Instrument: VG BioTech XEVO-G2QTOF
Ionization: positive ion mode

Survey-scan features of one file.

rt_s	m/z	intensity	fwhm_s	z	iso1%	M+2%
67	322.965	7.2e2	1	-	-	-
67	286.916	4.6e2	1	-	-	-
67	89.024	3.4e2	3	-	-	-
68	150.057	6.1e2	4	-	-	-
68	310.092	4.9e2	1	-	-	-
68	144.100	3.5e2	1	-	-	-
68	310.084	4.8e2	1	-	-	-
68	285.916	4.5e2	1	-	-	-
68	322.969	4.2e2	1	-	-	-
68	188.089	3.9e2	3	-	-	-
68	405.016	3.6e2	1	-	-	-
68	116.070	4.4e2	3	-	-	-
68	233.059	4.7e2	3	-	-	-
68	229.950	3.3e2	1	-	-	-
68	174.075	3.0e2	2	-	-	-
68	286.922	4.6e2	1	-	-	-
68	102.055	3.0e2	2	-	-	-
69	159.943	4.1e2	0	-	-	-
69	162.021	4.8e2	4	-	-	-
69	363.972	4.4e2	2	-	-	-
69	206.954	3.9e2	2	-	-	-
69	157.013	5.3e2	2	-	-	-
69	277.935	5.2e2	2	1	25	-
69	405.006	5.8e2	3	-	-	-
70	113.963	6.3e2	3	-	-	-
70	172.063	4.0e2	1	-	-	-
70	210.925	3.1e2	1	-	-	-
70	175.023	8.2e2	4	-	-	-
70	140.995	3.4e2	2	-	-	-
70	133.031	4.6e2	2	-	-	-
70	113.022	3.3e2	3	-	-	-
70	186.999	4.5e2	1	-	-	-
70	319.949	3.1e2	1	-	-	-
70	158.958	4.6e2	1	-	-	-
70	230.990	8.5e2	3	1	11	-
70	139.002	3.3e2	1	-	-	-
70	188.091	3.1e2	2	-	-	-
71	193.929	4.6e2	2	-	-	-
71	310.090	5.2e2	2	-	-	-
71	131.033	7.8e2	4	-	-	-
71	229.950	7.3e2	2	-	-	-
72	229.951	6.1e2	1	-	-	-
72	72.080	5.6e2	2	-	-	-
72	205.953	4.7e2	1	-	-	-
72	174.076	4.6e2	2	-	-	-
72	111.007	3.4e2	1	-	-	-
72	157.010	4.5e2	1	-	-	-
72	148.056	3.7e2	1	-	-	-
73	310.087	3.7e2	2	-	-	-
73	187.000	4.9e2	3	-	-	-
73	130.964	5.9e2	2	-	-	-
73	72.081	5.0e2	1	-	-	-
73	381.081	3.8e2	1	-	-	-
73	263.955	3.2e2	2	-	-	-
74	130.051	3.1e2	1	-	-	-
74	158.964	4.5e2	1	-	-	-
74	405.008	3.4e2	2	-	-	-
75	263.959	3.1e2	1	-	-	-
75	138.056	3.3e2	1	-	-	-
75	309.098	3.9e2	1	-	-	-
75	381.079	3.4e2	3	-	-	-
75	130.966	7.1e2	8	-	-	-
75	130.085	7.0e2	3	-	-	-
75	116.072	3.6e2	1	-	-	-
76	175.023	3.2e2	1	-	-	-
76	111.007	3.3e2	1	-	-	-
76	309.093	6.3e2	1	-	-	-
77	113.963	3.6e2	4	-	-	-
77	160.059	3.2e2	2	-	-	-
77	172.060	6.6e2	1	-	-	-
77	157.010	5.0e2	1	-	-	-
77	133.028	3.4e2	1	-	-	-
78	111.010	3.0e2	1	-	-	-
78	101.024	3.2e2	2	-	-	-
79	160.097	5.3e2	3	-	-	-
80	263.955	3.6e2	2	-	-	-
80	102.054	3.3e2	2	-	-	-
80	143.088	5.1e2	2	-	-	-
80	264.106	4.3e2	1	-	-	-
80	100.039	4.0e2	4	-	-	-
81	226.071	4.4e2	1	-	-	-
81	104.051	3.8e2	1	-	-	-
82	300.050	3.2e2	1	-	-	-
82	263.957	3.2e2	4	-	-	-
82	82.029	5.6e2	3	-	-	-
82	104.054	4.3e2	3	-	-	-
82	264.111	4.2e2	1	-	-	-
82	245.058	3.1e2	0	-	-	-
82	172.977	3.5e2	3	1	19	-
82	231.096	3.1e2	1	-	-	-
82	346.048	3.0e2	2	-	-	-
83	226.072	3.7e2	0	-	-	-
83	300.045	3.2e2	1	-	-	-
83	262.094	7.2e2	1	-	-	-
83	246.096	7.1e2	1	-	-	-
83	251.070	4.5e2	1	-	-	-
83	290.078	3.9e2	1	-	-	-
83	181.045	4.0e2	3	-	-	-
84	264.107	6.6e2	1	-	-	-
84	245.059	4.4e2	2	-	-	-
84	317.015	3.2e2	2	-	-	-
84	251.073	4.2e2	1	-	-	-
85	76.022	3.8e2	0	-	-	-
85	102.054	3.3e2	5	-	-	-
85	180.050	6.2e2	3	-	-	-
85	233.983	3.4e2	1	-	-	-
86	311.090	5.2e2	2	-	-	-
86	113.965	3.0e2	1	-	-	-
86	317.008	3.4e2	1	-	-	-
86	251.070	3.4e2	1	-	-	-
86	180.053	3.0e2	1	-	-	-
87	162.075	4.1e2	1	-	-	-
87	347.137	3.2e2	1	-	-	-
87	162.078	4.4e2	1	-	-	-
88	347.145	6.6e2	1	-	-	-
88	162.075	5.4e2	1	-	-	-
88	335.936	3.4e2	1	-	-	-
88	310.095	6.0e2	1	-	-	-
88	247.102	3.4e2	1	-	-	-
88	96.961	3.2e2	1	-	-	-
88	335.943	4.0e2	1	-	-	-
89	157.013	6.5e2	2	-	-	-
89	233.982	3.8e2	1	-	-	-
89	310.088	5.6e2	1	-	-	-
89	233.056	3.3e2	1	-	-	-
90	201.956	4.2e2	1	-	-	-
90	127.038	3.1e2	1	-	-	-
90	157.010	7.2e2	1	1	11	-
90	233.061	3.3e2	1	-	-	-
90	160.105	3.0e2	1	-	-	-
90	437.970	3.2e2	1	-	-	-
91	246.098	6.6e2	1	-	-	-
91	175.028	3.4e2	1	-	-	-
91	147.029	5.2e2	4	-	-	-
91	175.021	3.1e2	1	-	-	-
92	157.013	7.9e2	5	-	-	-
92	111.007	5.8e2	5	-	-	-
92	175.025	3.3e2	5	-	-	-
92	393.987	3.5e2	1	-	-	-
93	201.956	4.6e2	2	-	-	-
93	84.045	3.8e2	2	-	-	-
93	263.956	6.6e2	5	-	-	-
93	335.941	5.4e2	7	-	-	-
93	309.101	3.6e2	1	-	-	-
93	335.936	3.3e2	1	-	-	-
93	188.090	3.2e2	1	-	-	-
94	393.990	3.4e2	1	-	-	-
96	165.053	5.2e2	3	-	-	-
96	136.075	3.5e2	3	-	-	-
96	123.054	3.7e2	4	-	-	-
96	190.071	3.7e2	2	-	-	-
96	157.011	6.4e2	1	-	-	-
96	188.092	4.9e2	4	-	-	-
96	263.952	3.3e2	1	-	-	-
96	179.049	3.0e2	4	-	-	-
97	160.108	4.8e2	4	-	-	-
97	263.959	3.0e2	1	-	-	-
97	190.070	4.2e2	1	-	-	-
97	160.105	3.6e2	1	-	-	-
98	335.943	3.6e2	1	-	-	-
98	157.015	3.8e2	1	-	-	-
98	148.061	3.9e2	3	-	-	-
98	130.966	7.4e2	13	-	-	-
98	165.056	3.7e2	1	-	-	-
98	428.036	3.2e2	1	-	-	-
99	263.955	3.2e2	2	-	-	-
99	142.126	3.8e2	1	-	-	-
100	182.077	5.7e2	0	-	-	-
101	128.951	6.5e2	7	-	-	-
101	172.059	3.7e2	1	-	-	-
101	123.056	3.7e2	3	-	-	-
102	157.014	3.2e2	1	-	-	-
103	190.069	4.0e2	1	-	-	-
104	136.078	4.0e2	1	-	-	-
105	190.072	4.9e2	3	1	18	-
105	172.061	3.8e2	2	-	-	-
105	332.132	3.8e2	2	-	-	-
105	187.001	3.1e2	1	-	-	-
105	309.093	3.3e2	1	-	-	-
105	332.138	3.3e2	1	-	-	-
106	113.964	4.8e2	2	-	-	-
106	213.980	3.9e2	3	-	-	-
106	179.047	3.4e2	2	-	-	-
106	113.034	3.3e2	1	-	-	-
106	261.941	4.2e2	1	-	-	-
106	289.972	5.3e2	2	-	-	-
106	230.983	4.8e2	1	-	-	-
106	245.980	3.5e2	2	-	-	-
106	217.951	3.2e2	2	-	-	-
107	228.122	4.1e2	2	-	-	-
107	147.043	4.6e2	2	-	-	-
107	189.956	4.1e2	3	-	-	-
107	147.046	4.1e2	3	-	-	-
107	123.044	3.8e2	3	-	-	-
108	73.029	3.1e2	2	-	-	-
108	129.023	3.7e2	0	-	-	-
108	170.064	6.7e2	1	-	-	-
108	98.984	3.8e2	4	-	-	-
108	230.983	3.7e2	1	-	-	-
109	307.084	7.8e2	3	-	-	-
